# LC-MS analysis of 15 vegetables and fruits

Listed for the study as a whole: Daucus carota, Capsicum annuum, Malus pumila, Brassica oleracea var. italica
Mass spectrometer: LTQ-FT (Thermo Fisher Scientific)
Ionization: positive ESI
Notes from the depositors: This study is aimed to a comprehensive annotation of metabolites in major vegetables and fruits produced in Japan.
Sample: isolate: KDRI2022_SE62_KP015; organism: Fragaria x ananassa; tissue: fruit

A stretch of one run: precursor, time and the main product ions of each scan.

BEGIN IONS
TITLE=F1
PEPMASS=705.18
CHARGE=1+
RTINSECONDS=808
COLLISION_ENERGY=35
362.26 6
363.10 6
381.08 11
525.16 28
533.25 22
543.16 100
END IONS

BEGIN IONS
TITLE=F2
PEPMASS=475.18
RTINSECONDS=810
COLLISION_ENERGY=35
215.24 43
346.19 75
380.06 100
457.02 81
END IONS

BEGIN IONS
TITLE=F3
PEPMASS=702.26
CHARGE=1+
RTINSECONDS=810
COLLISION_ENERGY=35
378.25 12
379.03 6
415.64 8
432.86 8
438.14 6
522.08 7
522.84 6
525.30 31
541.21 100
685.27 11
END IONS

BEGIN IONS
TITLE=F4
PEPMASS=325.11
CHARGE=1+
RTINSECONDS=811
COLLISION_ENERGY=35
162.92 6
229.39 6
258.76 7
259.87 8
268.24 22
269.17 100
270.23 31
272.01 19
289.78 88
308.18 22
END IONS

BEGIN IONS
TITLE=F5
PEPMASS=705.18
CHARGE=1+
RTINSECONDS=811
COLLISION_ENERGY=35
362.29 8
363.19 6
381.08 11
525.20 28
533.13 22
533.78 6
543.16 100
END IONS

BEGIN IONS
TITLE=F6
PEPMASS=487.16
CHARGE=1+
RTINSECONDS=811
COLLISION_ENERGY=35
144.99 17
161.84 72
181.22 31
217.73 60
290.29 86
306.34 61
371.47 24
407.27 97
469.33 47
478.52 100
END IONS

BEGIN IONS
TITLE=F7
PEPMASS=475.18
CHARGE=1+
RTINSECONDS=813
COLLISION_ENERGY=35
194.89 13
208.86 39
321.10 50
329.36 26
379.03 40
414.97 21
439.20 19
446.88 74
457.33 100
458.03 32
END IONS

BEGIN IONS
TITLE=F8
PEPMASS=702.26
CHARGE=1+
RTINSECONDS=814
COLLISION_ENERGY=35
473.40 19
522.94 35
531.22 100
540.13 6
541.17 88
569.75 11
570.96 5
641.37 7
655.36 19
684.48 12
END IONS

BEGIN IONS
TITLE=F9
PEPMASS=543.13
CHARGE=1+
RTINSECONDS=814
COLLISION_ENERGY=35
363.09 44
364.20 7
381.13 100
382.10 18
END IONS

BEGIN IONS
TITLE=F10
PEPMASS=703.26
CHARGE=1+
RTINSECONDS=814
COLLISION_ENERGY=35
362.31 14
363.22 5
381.09 11
525.17 29
533.25 49
543.25 100
END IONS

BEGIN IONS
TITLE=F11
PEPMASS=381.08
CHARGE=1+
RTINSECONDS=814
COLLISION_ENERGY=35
200.99 79
201.98 100
219.01 61
219.96 50
288.08 8
336.13 6
346.18 12
364.18 7
365.32 6
381.47 4
END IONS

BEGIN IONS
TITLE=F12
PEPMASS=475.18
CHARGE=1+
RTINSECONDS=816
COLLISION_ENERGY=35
175.31 30
303.14 59
329.30 74
386.17 100
457.17 41
END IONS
